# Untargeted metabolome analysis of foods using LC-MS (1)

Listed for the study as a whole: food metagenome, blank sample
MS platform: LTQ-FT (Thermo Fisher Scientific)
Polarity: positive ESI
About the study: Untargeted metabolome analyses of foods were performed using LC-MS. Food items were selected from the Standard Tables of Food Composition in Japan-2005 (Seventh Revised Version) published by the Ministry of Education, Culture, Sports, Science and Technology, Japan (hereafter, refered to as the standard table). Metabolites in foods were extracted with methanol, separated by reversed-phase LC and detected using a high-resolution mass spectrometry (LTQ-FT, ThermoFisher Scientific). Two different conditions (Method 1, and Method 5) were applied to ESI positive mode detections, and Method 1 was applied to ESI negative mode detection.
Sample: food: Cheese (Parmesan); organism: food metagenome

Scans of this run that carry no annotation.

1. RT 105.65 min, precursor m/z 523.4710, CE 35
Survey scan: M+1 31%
478.7734 <1000>
481.9743 <662>
466.8559 <373>
487.2264 <304>
500.4776 <300>
239.0987 <289>
505.1655 <269>
211.0369 <249>
407.0243 <246>
485.5179 <246>
514.0981 <241>
447.6630 <213>
503.2661 <204>
482.6627 <189>

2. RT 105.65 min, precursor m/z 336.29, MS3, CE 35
238.1373 <1000>
252.1975 <699>
294.4194 <472>
184.0396 <466>
155.7879 <457>
198.0519 <432>
265.8514 <276>
308.6883 <259>
220.3026 <225>
224.4370 <201>
212.1949 <196>
226.0033 <167>
195.7088 <162>
285.8613 <134>

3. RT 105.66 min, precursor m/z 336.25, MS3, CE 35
238.1210 <1000>
266.2636 <474>
294.1880 <400>
292.2133 <369>
226.0383 <342>
212.0857 <330>
223.7012 <216>
252.0396 <216>
328.0485 <215>
240.2606 <154>
275.2706 <150>
307.0585 <122>
235.5020 <106>
230.0696 <75>

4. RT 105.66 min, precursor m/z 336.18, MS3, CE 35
238.1906 <1000>
251.8586 <673>
308.2915 <660>
239.8894 <498>
207.9313 <341>
193.7316 <329>
226.1800 <315>
266.2067 <301>
292.2715 <262>
310.3180 <212>
235.7267 <210>
188.0216 <208>
268.2759 <179>
280.2778 <165>

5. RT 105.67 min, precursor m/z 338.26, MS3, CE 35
240.0774 <1000>
268.1735 <996>
211.9987 <735>
183.8833 <523>
238.2365 <357>
198.0389 <296>
141.8667 <265>
225.8310 <231>
282.1408 <205>
330.2975 <196>
332.1761 <158>
237.4994 <151>
279.3104 <127>
281.0667 <123>

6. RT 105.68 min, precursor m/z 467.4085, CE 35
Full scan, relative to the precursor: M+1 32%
154.9900 <1000>
239.0776 <995>
183.0575 <561>
408.8918 <362>
211.1044 <336>
458.1341 <207>
137.0630 <202>
363.9989 <202>
446.3499 <172>
451.8342 <127>
338.3875 <108>
404.9449 <107>
407.9839 <100>
151.0237 <88>

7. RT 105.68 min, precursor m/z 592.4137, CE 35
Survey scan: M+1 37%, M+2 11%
336.2460 <1000>
334.2538 <107>
265.1711 <52>
482.0363 <39>
252.1030 <38>
551.9305 <38>
518.8089 <37>
463.9868 <37>
238.0969 <37>
332.1519 <32>
225.9146 <30>

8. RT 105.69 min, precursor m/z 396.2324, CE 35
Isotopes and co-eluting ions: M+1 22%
336.2463 <1000>
338.2363 <637>
337.2135 <212>
355.8201 <82>
355.0431 <62>
334.1541 <49>

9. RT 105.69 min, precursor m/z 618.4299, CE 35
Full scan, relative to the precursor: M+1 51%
336.2454 <1000>
462.3630 <165>
598.9434 <156>
602.2642 <140>
585.4161 <122>
334.1692 <99>
604.0405 <64>
252.0812 <61>
575.2770 <51>
332.3235 <50>
505.4993 <45>
308.0623 <42>
555.9827 <39>
354.2476 <39>

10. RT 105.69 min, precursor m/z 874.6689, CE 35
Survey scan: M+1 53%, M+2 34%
618.3459 <1000>
800.3793 <610>
784.2514 <541>
856.2350 <523>
434.3415 <202>
552.4799 <192>
247.7251 <110>

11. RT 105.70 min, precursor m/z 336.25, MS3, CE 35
252.2344 <1000>
321.1753 <694>
226.1325 <656>
308.3164 <572>
318.2480 <451>
294.2754 <448>
224.0114 <422>
240.0358 <401>
293.4326 <397>
237.9250 <372>
297.2614 <331>
330.2602 <309>
266.3298 <305>
307.4584 <257>

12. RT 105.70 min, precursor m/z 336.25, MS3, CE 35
252.0051 <1000>
238.2015 <425>
307.3188 <351>
280.1449 <312>
318.4073 <283>
266.2316 <278>
211.9593 <257>
294.3624 <170>
226.1927 <163>
156.1118 <144>
210.1367 <131>
282.2354 <129>
290.3752 <128>
268.0684 <123>
